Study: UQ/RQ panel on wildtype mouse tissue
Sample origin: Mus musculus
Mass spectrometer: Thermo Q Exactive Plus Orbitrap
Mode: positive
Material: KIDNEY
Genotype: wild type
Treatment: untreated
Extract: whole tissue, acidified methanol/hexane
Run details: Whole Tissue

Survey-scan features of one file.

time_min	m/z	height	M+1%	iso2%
5.15	971.713	2.5e5	70	-
5.15	744.589	2.4e5	-	-
5.15	789.661	1.1e5	47	-
5.15	966.756	1.1e5	-	-
5.15	711.634	8.3e4	-	-
5.15	804.670	6.5e4	-	-
5.15	635.558	5.7e4	-	-
5.15	641.593	5.7e4	42	-
5.16	809.617	2.0e5	51	-
5.16	957.721	1.0e5	66	-
5.16	765.519	9.6e4	-	-
5.16	774.544	6.3e4	49	-
5.17	879.747	2.8e5	63	-
5.17	783.601	2.1e5	60	-
5.17	759.606	1.0e5	-	-
5.17	799.662	9.7e4	-	-
5.18	751.579	2.7e5	-	-
5.18	997.723	2.4e5	57	14
5.18	827.707	2.3e5	53	-
5.18	897.719	2.2e5	45	-
5.18	818.628	1.3e5	-	-
5.18	992.773	1.2e5	73	29
5.18	932.677	1.2e5	-	-
5.18	668.656	1.0e5	-	-
5.18	872.722	8.1e4	-	-
5.19	938.287	2.0e5	87	86
5.19	861.723	1.5e5	-	-
5.19	690.547	7.6e4	-	-
5.19	847.623	6.8e4	33	-
5.19	846.634	6.2e4	-	-
5.19	707.036	5.9e4	-	-
5.20	844.654	1.6e5	-	-
5.20	965.779	1.1e5	-	-
5.20	830.667	1.0e5	-	-
5.20	779.611	8.0e4	-	-
5.20	801.683	7.6e4	53	-
5.20	805.626	7.4e4	-	-
5.20	848.275	6.3e4	78	95
5.21	677.512	2.6e5	-	-
5.21	931.693	2.2e5	-	-
5.21	860.742	2.0e5	-	-
5.21	923.717	2.0e5	-	-
5.21	955.738	1.1e5	-	-
5.21	831.652	9.0e4	54	-
5.21	789.510	6.1e4	-	-
5.22	905.678	2.6e5	-	-
5.22	857.666	2.3e5	-	-
5.23	929.722	1.6e5	61	-
5.23	834.734	1.5e5	-	-
5.23	753.583	8.2e4	-	-
5.24	790.535	1.8e5	-	-
5.25	799.647	2.3e5	63	-
5.25	686.437	2.2e5	-	-
5.25	903.709	1.3e5	-	-
5.25	876.777	9.9e4	-	-
5.25	765.516	8.7e4	-	-
5.25	902.756	8.0e4	-	-
5.26	856.694	2.5e5	-	-
5.26	817.629	2.3e5	-	-
5.26	773.640	2.1e5	49	21
5.26	963.680	2.0e5	-	-
5.26	830.690	9.7e4	-	-
5.26	681.483	9.1e4	-	-
5.26	722.505	7.5e4	-	-
5.26	960.714	6.3e4	-	-
5.28	905.718	2.2e5	58	-
5.28	877.687	1.3e5	77	-
5.28	852.695	8.4e4	-	-
5.28	900.752	6.8e4	-	-
5.29	929.708	1.3e5	-	-
5.29	788.522	1.1e5	-	-
5.29	655.602	1.1e5	-	-
5.29	744.554	9.5e4	52	-
5.30	879.709	2.7e5	57	-
5.30	727.580	2.4e5	55	-
5.30	853.698	2.3e5	60	-
5.30	722.630	1.3e5	54	17
5.30	953.703	1.1e5	-	-
5.30	717.550	8.4e4	-	-
5.30	705.129	6.6e4	65	52
5.30	774.666	6.6e4	-	-
5.30	792.550	6.6e4	-	-
5.30	962.753	6.4e4	-	-
5.31	701.568	2.9e5	52	19
5.31	809.596	2.0e5	-	-
5.31	951.712	1.7e5	-	-
5.31	696.615	1.2e5	62	22
5.31	810.611	1.1e5	-	-
5.31	620.632	1.0e5	40	-
5.31	662.645	6.4e4	45	-
5.31	828.544	6.2e4	-	-
5.31	739.499	6.2e4	-	-
5.32	814.687	2.7e5	-	-
5.32	618.618	2.6e5	49	-
5.32	658.612	2.3e5	56	17
5.32	847.752	1.5e5	76	30
5.32	874.768	1.1e5	-	-
5.32	964.752	7.3e4	-	-
5.33	887.681	2.0e5	-	-
5.33	829.728	1.8e5	62	-
